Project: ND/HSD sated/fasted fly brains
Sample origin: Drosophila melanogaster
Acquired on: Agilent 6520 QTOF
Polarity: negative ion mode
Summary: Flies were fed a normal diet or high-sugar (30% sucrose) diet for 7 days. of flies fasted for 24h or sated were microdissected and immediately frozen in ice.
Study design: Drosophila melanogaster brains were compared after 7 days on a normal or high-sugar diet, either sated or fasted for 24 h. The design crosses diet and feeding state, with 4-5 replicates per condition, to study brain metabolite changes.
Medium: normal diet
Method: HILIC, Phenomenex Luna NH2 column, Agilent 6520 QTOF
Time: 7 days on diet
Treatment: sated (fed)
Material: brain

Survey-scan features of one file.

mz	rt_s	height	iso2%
406.146	567	9.6e2	-
378.094	567	9.3e2	-
981.520	567	9.1e2	-
405.102	568	1.8e3	-
258.011	568	7.5e2	-
816.424	569	1.9e3	-
342.226	569	1.6e3	-
822.468	569	9.4e2	-
263.132	569	6.7e2	-
377.084	570	2.2e3	-
203.051	570	1.2e3	-
776.445	570	1.1e3	-
344.232	570	8.9e2	-
253.999	570	8.1e2	-
240.019	570	7.6e2	-
177.035	570	6.6e2	-
210.926	571	1.1e3	-
242.041	571	1.0e3	-
423.087	571	8.7e2	-
292.888	571	6.9e2	-
400.100	571	6.7e2	-
358.000	573	7.0e2	-
258.178	574	2.2e3	-
115.074	574	1.3e3	-
336.896	574	7.8e2	-
121.028	575	1.0e3	-
355.029	576	9.0e2	-
176.927	576	7.2e2	-
341.105	577	1.9e3	-
731.464	577	1.3e3	-
194.936	577	1.3e3	-
339.033	577	8.0e2	-
249.030	578	1.7e3	-
728.556	578	1.1e3	-
288.905	578	9.4e2	-
274.055	578	7.7e2	-
261.055	578	7.3e2	-
227.199	579	1.8e3	-
728.450	579	1.3e3	-
171.139	580	1.0e3	-
61.989	581	8.3e2	-
300.191	581	7.7e2	-
132.935	582	9.0e2	-
192.902	582	8.7e2	-
182.069	582	7.5e2	-
325.017	583	1.1e3	-
138.940	583	9.1e2	-
295.999	583	8.2e2	-
122.966	583	7.8e2	-
155.945	584	9.7e2	-
983.998	584	7.0e2	-
156.948	585	1.1e3	-
177.039	585	9.9e2	-
247.106	585	6.7e2	-
286.910	586	1.7e3	-
233.043	586	9.4e2	-
210.925	587	1.5e3	-
98.951	587	7.8e2	-
210.920	588	1.4e3	-
88.040	588	8.7e2	-
566.155	588	8.1e2	-
274.050	588	7.9e2	-
170.042	589	1.0e3	-
199.168	589	8.9e2	-
182.010	589	8.4e2	-
176.930	589	8.1e2	-
194.939	590	1.7e3	-
206.010	590	1.2e3	-
208.070	590	1.2e3	-
379.081	590	8.5e2	-
726.541	590	7.0e2	-
206.008	591	1.3e3	-
134.972	591	9.4e2	-
742.535	591	9.0e2	-
238.027	591	8.4e2	-
208.933	592	1.9e3	-
541.134	592	1.1e3	-
503.160	592	9.8e2	-
540.138	592	6.6e2	-
215.140	593	1.6e3	-
285.101	593	1.1e3	-
288.909	593	8.4e2	-
270.880	593	8.4e2	-
173.956	594	1.6e3	-
233.922	594	9.0e2	-
291.099	595	7.1e2	-
210.924	596	1.2e3	-
327.060	596	1.1e3	-
215.036	596	7.8e2	-
360.237	596	7.3e2	-
285.044	596	7.0e2	-
115.075	597	1.2e3	-
258.923	597	7.9e2	-
253.018	598	6.7e2	-
191.993	599	6.7e2	-
628.175	600	1.9e3	-
1000.923	600	1.3e3	-
322.039	600	6.9e2	-
466.122	603	2.2e3	-
121.031	603	8.7e2	-
79.957	604	7.3e2	-
249.024	605	2.3e3	-
163.999	605	1.6e3	-
433.971	605	6.7e2	-
297.972	606	1.1e3	-
375.948	607	1.9e3	-
181.964	607	1.1e3	-
273.001	607	8.9e2	-
335.923	607	7.2e2	-
417.997	608	7.4e2	-
177.040	608	6.6e2	-
319.949	609	7.7e2	-
286.909	610	1.3e3	-
241.974	611	1.2e3	-
208.068	611	8.8e2	-
890.467	611	7.1e2	-
213.121	612	8.3e2	-
285.098	613	1.3e3	-
890.968	614	1.7e3	-
173.955	614	1.5e3	-
176.041	614	1.5e3	-
339.031	614	6.8e2	-
210.919	615	1.0e3	-
208.070	616	8.7e2	-
292.892	616	7.8e2	-
877.958	616	6.8e2	-
265.044	617	2.3e3	-
156.004	618	1.4e3	-
285.093	618	1.1e3	-
891.971	618	9.3e2	-
288.902	618	7.3e2	-
292.888	618	6.8e2	-
259.087	619	2.3e3	-
194.936	619	1.3e3	-
249.030	619	1.3e3	-
258.917	619	1.2e3	-
176.038	620	1.4e3	-
132.933	620	7.3e2	-
889.962	620	7.1e2	-
876.952	622	1.5e3	-
236.018	622	1.1e3	-
875.944	622	9.7e2	-
115.075	622	9.3e2	-
330.115	623	1.9e3	-
401.128	623	7.2e2	-
324.055	624	8.5e2	-
131.080	625	2.2e3	-
174.085	625	1.7e3	-
876.443	625	8.4e2	-
177.037	625	7.4e2	-
302.073	627	1.9e3	-
200.052	627	1.2e3	-
171.137	627	1.2e3	-
244.162	627	9.2e2	-
308.077	628	1.2e3	-
341.006	628	9.6e2	-
454.153	628	8.7e2	-
121.026	629	1.1e3	-
227.136	629	9.0e2	-
470.124	629	6.8e2	-
308.029	630	1.1e3	-
343.088	630	6.6e2	-
373.058	631	1.3e3	-
487.173	631	1.1e3	-
193.052	631	9.5e2	-
460.111	632	7.4e2	-
555.090	632	6.7e2	-
330.196	632	6.7e2	-
205.016	633	1.6e3	-
231.132	633	6.8e2	-
343.095	634	8.8e2	-
243.037	634	7.3e2	-
201.123	635	1.5e3	-
283.263	635	1.3e3	-
498.136	635	9.2e2	-
356.979	635	7.6e2	-
185.015	635	7.2e2	-
503.147	636	1.2e3	-
225.002	636	6.7e2	-
665.198	637	1.6e3	-
331.087	638	1.5e3	-
394.227	638	1.1e3	-
389.038	638	8.2e2	-
190.054	638	7.1e2	-
331.083	639	1.4e3	-
519.120	639	1.2e3	-
356.984	639	8.9e2	-
357.130	640	2.1e3	-
371.071	640	1.7e3	-
649.217	640	1.4e3	-
387.044	640	1.4e3	-
279.005	640	1.2e3	-
513.111	640	9.6e2	-
127.151	640	7.2e2	-
201.122	641	1.5e3	-
315.116	641	1.1e3	-
218.991	641	9.1e2	-
231.134	642	1.4e3	-
539.119	642	7.3e2	-
120.039	642	6.8e2	-
129.042	643	9.9e2	-
956.980	643	9.6e2	-
811.287	643	9.0e2	-
983.997	643	8.3e2	-
208.067	643	7.7e2	-
341.007	644	1.0e3	-
223.010	644	1.0e3	-
356.979	645	9.3e2	-
357.073	647	1.0e3	-
341.012	647	9.7e2	-
302.076	647	7.6e2	-
225.003	647	7.0e2	-
357.125	648	2.0e3	-
168.045	648	1.5e3	-
249.038	648	1.1e3	-
285.100	648	9.6e2	-
121.028	649	1.0e3	-
199.171	650	9.0e2	-
223.012	651	7.3e2	-
330.107	652	8.1e2	-
218.994	652	7.0e2	-
136.934	653	2.1e3	-
397.003	653	7.5e2	-
227.200	654	9.9e2	-
279.002	654	9.7e2	-
235.178	654	7.2e2	-
300.985	654	7.1e2	-
288.907	655	7.0e2	-
288.061	656	7.6e2	-
171.135	657	1.0e3	-
205.018	657	7.3e2	-
210.917	658	8.6e2	-
258.918	658	7.4e2	-
208.933	659	1.1e3	-
288.059	660	1.3e3	-
956.972	660	1.3e3	-
247.042	661	1.8e3	-
126.015	661	1.6e3	-
155.946	661	1.0e3	-
341.109	661	8.0e2	-
104.035	663	2.1e3	-
258.922	663	7.3e2	-
325.016	663	6.7e2	-
126.017	664	2.0e3	-
294.067	664	8.6e2	-
208.070	664	8.2e2	-
231.058	665	1.5e3	-
277.999	665	1.5e3	-
132.935	665	9.3e2	-
223.010	665	7.2e2	-
174.953	666	1.2e3	-
173.063	666	7.8e2	-
166.010	666	7.0e2	-
192.905	666	6.7e2	-
292.892	666	6.7e2	-
691.977	667	6.8e2	-
210.920	668	9.5e2	-
279.006	668	8.1e2	-
222.005	668	7.6e2	-
173.956	669	1.3e3	-
187.107	669	1.3e3	-
249.032	669	1.1e3	-
233.925	669	8.1e2	-
253.022	670	7.0e2	-
144.030	670	6.8e2	-
174.956	671	1.0e3	-
666.216	671	1.0e3	-
156.946	671	9.9e2	-
316.109	671	9.6e2	-
176.928	671	7.9e2	-
136.936	672	2.0e3	-
338.081	672	7.6e2	-
138.940	675	9.7e2	-
116.962	676	2.3e3	-
192.017	676	1.8e3	-
98.952	676	9.2e2	-
134.972	676	9.1e2	-
168.046	676	6.9e2	-
281.086	677	2.1e3	-
194.939	677	1.8e3	-
227.067	677	8.8e2	-
94.980	677	7.5e2	-
239.038	678	7.4e2	-
122.967	679	1.4e3	-
282.006	679	1.1e3	-
138.944	679	8.5e2	-
204.913	680	7.9e2	-
186.036	681	7.0e2	-
137.035	682	1.9e3	-
188.939	682	1.9e3	-
216.035	682	1.2e3	-
156.950	682	1.2e3	-
153.028	682	7.5e2	-
198.963	683	1.1e3	-
254.958	683	1.1e3	-
230.917	683	1.1e3	-
691.973	683	7.4e2	-
273.998	684	1.1e3	-
203.019	685	1.5e3	-
177.041	685	1.5e3	-
189.005	685	6.7e2	-
339.967	685	6.7e2	-
246.894	686	1.1e3	-
161.993	686	1.1e3	-
352.859	686	7.3e2	-
701.190	687	1.2e3	-
285.100	687	9.8e2	-
258.050	687	8.9e2	-
113.036	687	7.5e2	-
236.061	688	2.1e3	-
238.887	688	1.1e3	-
234.002	689	2.3e3	-
227.202	689	1.0e3	-
136.051	689	9.8e2	-
291.960	689	9.8e2	-
349.918	689	8.7e2	-
272.003	690	2.0e3	-
156.066	690	8.6e2	-
260.845	690	8.0e2	-
292.889	690	7.6e2	-
286.911	691	2.0e3	-
269.977	691	1.4e3	-
200.888	691	1.3e3	-
238.882	691	1.2e3	-
258.046	691	9.9e2	-
524.296	691	8.8e2	-
449.863	691	7.7e2	-
258.846	692	2.1e3	-
236.064	692	1.7e3	-
154.882	692	7.3e2	-
298.842	692	7.3e2	-
240.881	692	7.2e2	-
198.892	693	1.8e3	-
246.979	693	1.6e3	-
314.810	693	1.3e3	-
198.965	693	1.1e3	-
389.906	693	8.9e2	-
249.034	694	1.3e3	-
387.900	694	1.1e3	-
222.935	694	1.0e3	-
210.928	694	1.0e3	-
304.937	694	8.0e2	-
385.895	694	7.7e2	-
505.813	695	9.3e2	-
328.985	695	7.5e2	-
181.008	696	1.3e3	-
210.930	696	1.3e3	-
261.056	696	9.3e2	-
563.767	696	8.0e2	-
434.721	696	6.8e2	-
606.597	696	6.7e2	-
269.979	697	1.5e3	-
283.262	697	1.2e3	-
492.680	697	9.9e2	-
443.856	697	9.5e2	-
445.856	697	8.5e2	-
550.633	697	7.3e2	-
525.790	697	7.2e2	-
258.848	698	2.3e3	-
316.806	698	1.5e3	-
318.803	698	9.1e2	-
548.644	698	9.0e2	-
550.640	698	7.6e2	-
488.684	698	6.9e2	-
432.722	699	1.1e3	-
327.937	699	1.1e3	-
426.707	699	1.0e3	-
374.765	699	9.0e2	-
484.667	699	8.7e2	-
280.895	699	8.4e2	-
280.974	699	8.2e2	-
345.014	699	8.2e2	-
304.939	699	7.0e2	-
490.683	700	1.1e3	-
252.832	700	9.8e2	-
561.769	700	8.9e2	-
308.792	700	7.3e2	-
458.647	700	7.0e2	-
132.920	701	1.0e3	-
548.636	701	1.0e3	-
722.476	702	1.0e3	-
173.090	702	9.1e2	-
503.810	703	1.1e3	-
602.218	704	8.0e2	-
580.240	705	7.0e2	-
983.997	705	6.7e2	-
130.087	706	1.9e3	-
616.556	706	1.2e3	-
445.853	706	8.1e2	-
505.809	706	8.0e2	-
214.024	708	1.5e3	-
217.116	708	7.2e2	-
544.625	708	7.1e2	-
286.770	709	1.1e3	-
710.975	710	1.3e3	-
800.415	710	1.1e3	-
387.023	710	9.5e2	-
691.977	710	8.5e2	-
694.473	710	7.5e2	-
802.409	710	7.0e2	-
